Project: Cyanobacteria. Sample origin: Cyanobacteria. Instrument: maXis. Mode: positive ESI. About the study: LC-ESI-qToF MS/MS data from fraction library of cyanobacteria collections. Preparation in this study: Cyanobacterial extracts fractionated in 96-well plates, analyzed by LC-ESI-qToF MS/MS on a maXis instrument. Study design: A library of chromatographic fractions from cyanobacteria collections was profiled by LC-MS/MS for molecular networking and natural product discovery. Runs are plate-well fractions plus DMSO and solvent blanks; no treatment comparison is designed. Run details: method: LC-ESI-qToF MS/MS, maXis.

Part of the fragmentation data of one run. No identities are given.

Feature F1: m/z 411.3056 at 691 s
mz,intensity
144.107,43
151.174,43
163.148,44
203.948,50
231.124,48
245.104,41
262.187,44
296.209,39
299.690,42
316.216,50
342.201,46
343.229,53
345.264,41
352.349,47
353.359,47
368.120,41
371.237,100
409.297,76

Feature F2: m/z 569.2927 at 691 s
mz,intensity
144.036,38
158.992,48
211.188,38
226.992,100
239.142,37
269.285,42
287.215,38
293.117,36
294.997,62
362.998,80
430.995,75
442.349,37
467.446,48
496.444,45
549.453,42
556.684,37
566.717,73
567.463,52

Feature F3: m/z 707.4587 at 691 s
mz,intensity
137.168,44
203.145,38
234.160,38
247.177,85
355.288,56
361.323,37
373.311,40
398.258,44
399.279,37
427.323,44
467.434,39
485.449,63
647.634,39
704.602,55
704.930,44
705.534,39
705.624,100
705.913,53

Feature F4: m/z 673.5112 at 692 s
mz,intensity
223.132,5
235.132,100
236.133,17
247.169,5
275.163,56
276.165,23
345.240,16
346.248,32
347.256,11
502.369,10
542.394,11
583.400,15
584.399,7
627.532,37
628.536,13
653.476,5
669.514,5
671.488,35

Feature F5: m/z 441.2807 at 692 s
mz,intensity
134.093,45
207.204,41
214.119,35
220.934,35
232.097,41
266.978,37
301.107,37
357.210,32
374.033,44
382.342,37
399.242,38
437.222,32
438.239,100
438.506,83
439.251,53
439.301,33
439.361,41
439.507,64

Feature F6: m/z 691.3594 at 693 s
mz,intensity
164.121,37
169.120,37
181.123,51
203.192,36
265.961,36
302.186,66
313.272,49
315.221,43
459.218,54
605.286,55
620.309,54
625.486,87
626.484,76
631.365,51
663.347,81
688.549,80
689.490,100
689.542,59

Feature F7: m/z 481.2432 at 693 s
mz,intensity
276.151,41
291.227,26
311.928,24
346.241,27
351.366,31
363.227,31
411.322,60
413.268,24
435.360,24
441.301,100
441.368,27
442.301,67
446.286,26
454.243,27
467.353,37
478.171,26
479.256,30
479.528,37

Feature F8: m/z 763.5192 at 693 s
mz,intensity
122.096,39
146.075,29
159.102,29
165.163,30
211.144,27
226.951,49
236.153,48
259.894,30
318.181,100
373.213,28
467.358,26
474.379,41
630.502,26
727.987,26
759.543,51
760.614,50
761.424,35
761.541,39

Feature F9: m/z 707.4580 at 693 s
mz,intensity
158.959,53
186.229,34
196.170,35
197.075,36
221.082,35
226.954,94
247.138,39
309.999,37
355.230,39
426.346,35
456.383,35
467.353,39
470.370,37
495.261,37
644.506,42
703.513,36
704.800,53
705.486,100

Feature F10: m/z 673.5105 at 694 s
mz,intensity
175.153,5
227.006,8
235.187,100
236.193,16
275.228,51
276.231,13
345.324,12
346.331,18
347.337,11
402.036,5
501.475,6
542.524,9
585.551,5
627.683,25
628.686,7
669.663,5
671.563,6
671.650,30

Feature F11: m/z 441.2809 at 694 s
mz,intensity
187.100,42
191.228,39
227.006,45
227.199,43
273.119,51
351.062,44
371.249,79
383.274,36
396.482,48
419.329,36
438.341,100
439.088,44
439.344,90
439.447,34

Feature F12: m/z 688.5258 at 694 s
mz,intensity
135.116,21
153.131,24
181.163,35
193.176,23
205.165,37
301.251,54
347.268,24
371.278,24
379.395,25
434.441,25
625.632,100
626.636,46
627.652,31
631.520,42
685.600,24
685.657,32
686.674,25
686.823,33

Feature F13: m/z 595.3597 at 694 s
mz,intensity
150.168,43
165.169,45
173.121,59
201.211,45
205.206,43
227.002,61
227.251,68
253.206,45
295.006,66
307.345,44
363.015,54
388.948,68
469.489,43
514.342,44
525.413,100
592.780,46
593.553,82
593.596,79

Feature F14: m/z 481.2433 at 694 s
mz,intensity
57.082,19
126.165,20
227.005,17
231.206,18
237.201,24
243.185,18
268.226,19
359.405,18
395.243,20
399.417,24
412.425,19
423.512,18
437.480,18
441.406,100
442.403,29
451.512,24
478.463,20
478.559,27

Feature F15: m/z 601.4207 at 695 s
mz,intensity
163.152,49
183.108,49
227.006,88
263.149,48
266.029,100
295.168,50
353.303,65
391.382,46
498.371,46
498.464,46
598.486,63
598.536,46
598.584,70
599.496,55
599.552,54
599.597,95
599.640,46
599.783,52

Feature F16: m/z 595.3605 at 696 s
mz,intensity
122.128,32
145.115,29
150.159,30
201.007,31
300.239,31
303.237,31
331.243,33
339.270,32
339.323,30
348.406,29
363.008,31
525.408,100
526.422,55
592.647,43
592.771,57
593.552,45
593.595,42
593.820,44

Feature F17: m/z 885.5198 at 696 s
mz,intensity
189.168,37
227.005,65
244.197,34
255.170,49
257.314,35
363.012,36
369.292,38
441.395,70
494.683,69
495.695,57
499.490,36
522.718,65
523.733,35
609.409,60
881.801,100
881.886,57
882.809,37
883.889,60

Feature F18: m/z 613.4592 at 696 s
mz,intensity
140.135,36
227.005,68
236.196,37
242.983,37
273.210,48
275.222,85
287.290,37
314.186,40
329.286,60
337.244,42
357.154,37
546.987,39
610.511,40
610.638,59
611.494,55
611.582,100
611.617,94
611.721,38

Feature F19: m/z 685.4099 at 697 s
mz,intensity
177.159,9
181.158,12
200.193,8
226.987,8
319.243,10
355.258,11
379.982,8
427.330,10
429.343,9
559.522,8
559.588,9
614.587,8
625.598,21
626.610,8
681.606,8
682.583,20
683.558,100
683.659,8

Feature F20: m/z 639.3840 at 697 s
mz,intensity
202.102,24
226.990,52
233.021,27
239.101,25
273.168,23
329.278,24
331.243,24
341.272,45
344.298,25
367.240,24
391.269,36
439.288,35
569.414,40
579.541,24
606.969,25
636.641,25
637.424,32
637.630,100

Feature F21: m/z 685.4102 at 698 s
mz,intensity
150.154,10
181.160,8
226.994,10
249.190,8
301.235,6
355.137,6
371.170,13
372.171,9
373.169,7
427.301,6
427.438,6
432.336,6
595.582,6
613.596,6
614.453,6
625.594,6
681.593,6
683.560,100

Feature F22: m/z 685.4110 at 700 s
mz,intensity
663.447,15
664.448,51
665.455,16
683.433,100

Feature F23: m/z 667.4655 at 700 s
mz,intensity
123.129,27
158.964,47
226.954,53
351.225,26
384.258,28
407.279,31
411.248,100
430.910,28
440.203,43
496.265,89
543.360,87
552.321,46
599.469,28
607.392,31
607.472,58
653.473,35
664.456,100
665.472,96

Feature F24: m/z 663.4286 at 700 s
mz,intensity
214.178,10
226.950,20
384.140,11
411.248,15
430.910,11
439.198,49
440.207,20
494.104,10
495.264,100
496.270,25
497.270,19
551.333,12
552.326,12
607.385,31
607.463,14
608.395,18
659.499,10
661.478,13

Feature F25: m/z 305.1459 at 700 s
mz,intensity
121.096,44
150.019,58
175.143,49
199.211,66
212.240,43
217.100,59
284.277,44
285.180,45
303.107,100
303.163,44

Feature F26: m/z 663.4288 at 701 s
mz,intensity
158.999,10
227.005,7
363.011,7
363.239,7
383.234,25
383.328,8
439.311,98
440.313,29
495.387,100
496.391,36
497.402,10
545.531,7
551.462,30
552.466,12
607.541,45
608.543,16
609.537,16
661.662,7

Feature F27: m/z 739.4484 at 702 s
mz,intensity
203.160,17
227.009,21
236.213,22
266.031,38
470.040,23
495.382,25
637.601,100
638.604,56
663.615,32
664.623,28
671.656,50
673.662,25
679.619,24
680.634,37
695.721,19
736.725,43
736.795,38
737.716,45

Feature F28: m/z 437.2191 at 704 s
mz,intensity
122.128,61
165.053,40
174.990,48
234.099,46
275.267,40
301.033,37
301.071,45
301.251,42
315.239,59
320.940,33
384.272,36
391.418,39
434.314,100
434.394,76
434.442,44
435.335,36
435.399,50

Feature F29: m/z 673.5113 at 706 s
mz,intensity
233.087,3
247.102,2
263.089,4
275.085,100
276.088,16
277.093,3
345.141,13
346.151,20
347.155,7
348.158,4
378.131,4
503.189,2
585.249,3
609.277,2
627.356,38
628.357,13
669.780,3
671.302,5

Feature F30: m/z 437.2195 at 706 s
mz,intensity
148.984,69
156.998,60
164.968,56
177.061,69
242.937,56
369.070,74
371.047,92
373.125,77
375.701,63
419.399,65
434.028,68
434.167,100
434.239,84
435.086,74
435.125,89
435.169,82
435.214,87
435.252,68

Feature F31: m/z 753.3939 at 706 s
mz,intensity
94.039,15
163.100,7
173.046,7
219.032,7
226.892,12
239.045,9
319.145,8
427.198,8
485.161,8
633.117,7
683.238,13
685.240,100
686.245,70
687.245,23
749.310,8
750.399,10
751.262,10
751.317,8

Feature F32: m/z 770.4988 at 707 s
mz,intensity
108.018,100
109.021,34
186.972,13
226.819,81
264.990,13
275.009,19
307.091,13
344.990,13
358.961,14
362.722,16
389.005,20
430.668,19
441.007,25
550.976,12
566.554,17
637.536,16
702.463,29
767.098,26

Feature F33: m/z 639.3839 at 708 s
mz,intensity
159.882,22
163.983,23
215.961,22
226.825,31
239.834,25
258.981,23
298.935,25
302.978,25
341.014,45
481.101,29
568.990,29
569.987,30
573.155,25
629.149,24
636.114,24
637.012,43
637.080,45
637.143,100

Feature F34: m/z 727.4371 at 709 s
mz,intensity
119.073,4
681.405,3
685.365,100
686.365,39
687.368,12
725.424,3

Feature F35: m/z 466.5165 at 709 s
mz,intensity
128.030,41
149.013,66
156.059,49
157.123,45
172.091,44
177.850,56
189.068,41
242.256,85
261.105,45
383.016,54
399.175,51
400.910,45
428.241,43
429.246,53
463.249,100
463.342,42
463.731,61
464.246,73

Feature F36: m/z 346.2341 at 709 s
mz,intensity
175.937,70
177.148,85
209.021,54
226.937,55
291.123,86
302.070,47
325.325,100
343.190,50
344.147,53
344.210,64
344.235,61

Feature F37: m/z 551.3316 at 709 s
mz,intensity
155.049,45
268.285,39
327.342,47
386.964,42
438.436,40
465.468,58
481.211,100
481.248,45
482.270,39
505.380,39
506.373,46
507.323,39
519.770,41
534.376,39
549.219,48
549.289,72
549.373,39
549.541,70

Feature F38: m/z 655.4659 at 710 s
mz,intensity
85.092,50
179.218,39
205.171,40
207.171,39
227.030,64
239.266,42
284.206,45
323.376,39
343.343,96
345.366,38
370.383,41
407.167,40
572.454,40
585.660,41
652.527,43
652.690,54
653.620,60
653.701,100

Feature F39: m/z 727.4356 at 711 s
mz,intensity
107.130,4
109.142,3
119.127,4
173.162,3
248.225,5
282.035,3
320.977,3
327.311,3
655.720,5
656.716,4
685.681,100
686.685,51
687.685,15
688.694,4
723.541,3
723.734,3
725.772,5
725.849,4

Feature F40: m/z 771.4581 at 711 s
mz,intensity
108.118,13
159.020,27
217.273,10
227.033,100
241.179,12
275.260,17
295.049,12
363.052,23
393.349,10
431.070,48
481.507,11
499.080,25
567.091,24
635.102,23
767.823,12
769.767,15
769.807,28
769.867,12

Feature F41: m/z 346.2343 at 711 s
mz,intensity
135.127,86
160.192,80
176.021,98
253.062,94
280.263,74
285.230,70
326.066,82
332.041,100
344.339,54

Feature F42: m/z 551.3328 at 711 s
mz,intensity
95.119,21
188.172,27
215.217,26
216.233,23
217.203,25
301.235,24
464.686,32
465.682,21
466.431,23
476.150,25
481.438,100
492.716,23
508.524,24
548.544,23
549.431,25
549.574,26
549.624,22
549.789,29

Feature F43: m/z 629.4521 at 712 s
mz,intensity
166.166,17
193.202,17
273.314,18
275.276,100
317.339,38
340.091,17
346.399,39
358.117,18
363.076,23
373.386,23
374.386,24
431.109,17
587.591,17
625.731,38
626.662,17
627.628,66
627.714,22
627.759,43

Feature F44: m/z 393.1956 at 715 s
mz,intensity
122.154,65
149.098,80
159.041,100
189.105,55
227.060,45
237.282,75
259.251,61
289.256,51
334.396,92
345.328,80
390.366,90
391.378,96
391.441,37

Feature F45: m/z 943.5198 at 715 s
mz,intensity
122.152,35
151.198,42
227.061,63
522.845,52
565.572,40
571.502,55
589.515,76
590.527,78
603.545,39
615.516,50
616.522,43
621.570,44
622.570,37
647.552,72
648.561,33
665.578,100
666.576,54
940.102,33

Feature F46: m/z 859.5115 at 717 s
mz,intensity
105.064,9
158.956,9
187.030,9
200.077,9
226.945,12
234.115,10
302.158,9
313.167,13
362.905,15
415.199,13
441.279,18
453.332,10
466.513,11
495.576,9
645.258,11
855.696,10
857.169,14
859.499,100

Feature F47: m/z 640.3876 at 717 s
mz,intensity
127.067,15
165.086,15
184.105,15
206.129,15
207.089,29
231.134,14
246.146,18
247.120,20
263.229,15
287.145,22
438.967,14
440.378,14
570.291,16
637.421,21
637.465,32
638.379,24
638.499,17
640.382,100

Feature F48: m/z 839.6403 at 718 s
mz,intensity
226.819,100
291.024,41
292.034,25
336.959,15
362.709,12
430.671,26
449.927,16
561.057,15
566.557,39
583.103,20
585.113,27
586.115,14
634.508,12
702.457,15
771.042,26
836.252,13
837.095,15
837.158,14

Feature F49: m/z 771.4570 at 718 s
mz,intensity
108.022,18
133.861,16
158.872,28
226.823,100
241.021,18
286.996,16
362.717,34
390.999,19
392.083,19
430.667,21
472.919,17
566.556,18
634.516,35
725.989,16
768.114,19
768.217,22
768.269,23
769.194,20

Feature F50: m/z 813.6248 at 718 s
mz,intensity
125.032,17
150.041,100
152.050,16
200.835,22
226.820,30
265.812,24
291.027,56
292.030,27
362.720,17
429.134,21
430.670,26
526.570,18
557.095,16
726.146,26
810.161,17
811.171,25
811.310,20
812.106,26

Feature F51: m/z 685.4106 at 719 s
mz,intensity
134.997,7
144.038,28
150.122,8
161.011,7
165.083,18
207.114,7
226.940,8
331.173,7
345.160,7
412.936,7
551.378,9
621.407,9
681.434,7
681.484,10
682.375,38
682.455,14
683.402,96
685.410,100

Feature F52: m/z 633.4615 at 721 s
mz,intensity
159.041,64
159.196,13
227.062,100
295.080,19
331.395,13
353.414,34
363.102,83
411.394,25
431.123,32
466.757,18
499.143,23
569.581,16
573.748,16
574.747,16
630.706,17
630.804,15
631.571,16
631.794,20

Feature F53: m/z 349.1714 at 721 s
mz,intensity
215.228,32
283.088,31
318.317,30
347.342,37
347.395,100
347.422,47

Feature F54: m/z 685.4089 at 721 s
mz,intensity
116.108,9
144.115,44
145.120,10
212.130,10
227.058,17
265.314,8
270.151,9
305.316,8
357.412,8
426.441,10
500.295,8
533.345,8
546.197,9
681.808,19
682.741,55
682.801,11
683.312,8
683.762,100

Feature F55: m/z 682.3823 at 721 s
mz,intensity
144.115,100
146.129,16
165.169,23
227.062,27
275.299,14
379.453,16
397.456,14
427.445,16
495.514,15
496.502,20
561.712,16
613.641,21
621.737,17
622.683,17
622.750,19
678.974,15
679.814,21
680.812,18

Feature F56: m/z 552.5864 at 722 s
mz,intensity
171.144,21
183.210,30
227.056,19
244.946,20
273.319,25
345.408,23
352.350,20
379.393,20
439.426,25
464.738,24
465.741,29
483.518,21
544.635,20
549.113,27
549.688,21
550.729,31
550.830,20
550.893,100

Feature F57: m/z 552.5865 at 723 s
mz,intensity
130.050,12
142.125,12
169.205,12
191.185,13
203.198,14
215.195,14
227.055,13
285.253,12
287.277,13
325.353,14
438.266,13
465.467,20
481.489,23
482.498,22
485.845,15
549.871,18
550.815,26
550.888,100

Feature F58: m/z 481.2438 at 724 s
mz,intensity
172.113,17
230.221,20
244.063,27
271.285,17
277.066,17
313.260,22
327.342,18
345.176,23
347.413,21
417.344,18
439.480,16
441.510,100
442.508,18
447.504,25
478.505,18
478.999,20
479.520,19
479.569,17

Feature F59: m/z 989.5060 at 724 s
mz,intensity
159.042,13
227.059,28
228.073,13
254.199,13
516.139,15
635.534,100
636.532,63
637.552,20
638.539,24
680.539,22
711.590,31
712.585,36
755.381,13
839.267,13
888.023,15
918.027,13
925.055,13
987.164,16

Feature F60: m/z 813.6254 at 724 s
mz,intensity
150.198,100
159.048,45
203.087,43
226.275,41
227.061,50
233.273,40
235.250,51
266.091,42
274.320,45
291.168,42
291.331,49
292.337,70
293.339,39
353.357,52
541.161,43
559.697,48
585.732,73
811.043,47

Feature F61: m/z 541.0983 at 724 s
mz,intensity
111.098,65
171.138,58
199.197,55
231.252,62
235.271,57
266.090,72
283.182,85
297.245,57
299.211,60
301.198,69
441.473,57
482.054,57
505.339,62
506.353,55
507.552,65
537.843,100
537.880,87
539.523,79

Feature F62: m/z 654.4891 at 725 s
mz,intensity
117.090,24
125.168,25
133.059,26
199.231,26
299.300,34
317.362,100
318.357,60
319.375,26
369.420,28
371.435,28
402.134,27
448.120,43
489.125,25
501.587,32
520.850,25
651.741,58
651.807,68
652.705,31

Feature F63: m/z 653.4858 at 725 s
mz,intensity
166.141,13
207.213,15
227.062,34
259.253,14
299.312,44
317.365,81
318.368,14
363.105,25
397.467,70
448.121,44
501.596,19
640.681,14
649.802,46
650.808,100
650.906,14
650.992,18
651.561,26
651.810,88

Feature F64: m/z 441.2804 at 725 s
mz,intensity
133.050,38
159.162,43
249.303,30
250.304,38
258.265,40
281.094,37
371.345,46
371.455,54
372.346,39
373.326,39
374.438,37
438.218,42
438.452,100
438.713,45
439.373,31
439.453,30
439.494,30

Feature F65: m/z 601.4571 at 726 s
mz,intensity
95.937,31
110.086,28
157.029,30
159.043,58
175.190,29
194.221,34
217.237,30
227.065,68
234.273,81
235.242,75
345.419,46
346.421,58
347.424,54
363.105,26
431.127,36
598.749,62
599.629,63
599.747,100

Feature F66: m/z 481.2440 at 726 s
mz,intensity
111.097,35
156.153,21
196.193,32
199.166,27
227.065,21
243.246,27
287.285,21
299.054,20
348.071,23
413.459,23
413.487,39
438.472,21
438.748,23
441.514,100
442.521,45
459.532,22
478.583,21
479.476,48

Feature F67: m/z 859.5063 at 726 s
mz,intensity
227.065,70
236.211,51
301.294,64
311.297,58
319.303,85
332.314,53
367.415,54
399.413,53
431.125,81
441.515,81
466.769,100
467.784,75
510.123,65
533.591,52
561.641,53
856.097,79
857.026,92
857.970,55

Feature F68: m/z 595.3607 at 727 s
mz,intensity
120.108,13
165.174,100
166.175,30
171.147,13
184.980,15
227.067,34
325.149,15
331.345,13
352.972,13
363.112,18
366.351,14
483.780,17
525.552,40
548.888,14
565.553,14
592.711,15
593.690,22
593.761,25

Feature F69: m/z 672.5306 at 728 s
mz,intensity
125.055,10
165.085,100
166.088,14
181.115,41
226.945,11
234.149,22
235.122,50
236.126,11
345.227,11
346.237,15
347.245,22
429.356,14
609.467,85
610.467,53
611.476,15
669.485,10
670.480,11
672.529,16

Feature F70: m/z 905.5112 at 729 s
mz,intensity
158.960,21
226.943,53
294.928,13
362.911,32
430.895,20
467.518,17
536.216,11
553.206,10
566.869,16
579.202,10
649.460,12
702.845,17
703.848,10
901.518,14
902.598,13
903.527,31
903.646,11
905.512,100

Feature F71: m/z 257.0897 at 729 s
mz,intensity
94.060,4
133.076,4
177.105,4
187.048,7
189.085,5
197.103,4
199.089,3
207.858,4
219.797,4
228.078,3
230.130,4
239.141,4
255.056,4
255.153,3
255.177,13
257.091,100

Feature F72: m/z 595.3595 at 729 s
mz,intensity
165.084,22
186.077,10
189.092,10
201.164,10
226.944,19
252.870,9
259.118,10
265.954,10
275.201,11
282.306,13
362.914,14
388.853,9
400.946,10
525.271,27
592.608,13
593.335,11
593.425,12
595.361,100

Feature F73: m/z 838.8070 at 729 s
mz,intensity
162.092,16
217.099,88
226.944,100
236.100,14
294.932,16
299.049,18
362.912,33
430.896,70
469.347,29
622.854,14
634.854,19
702.841,64
770.821,46
771.457,17
835.199,26
835.555,18
836.704,16
838.801,30

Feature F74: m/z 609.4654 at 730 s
mz,intensity
110.980,10
124.989,7
147.034,9
164.996,100
165.999,10
181.018,28
182.021,8
216.997,19
357.002,11
385.018,9
386.018,9
429.124,18
591.130,12
591.161,8
592.137,8
606.086,7
606.301,9
607.181,9
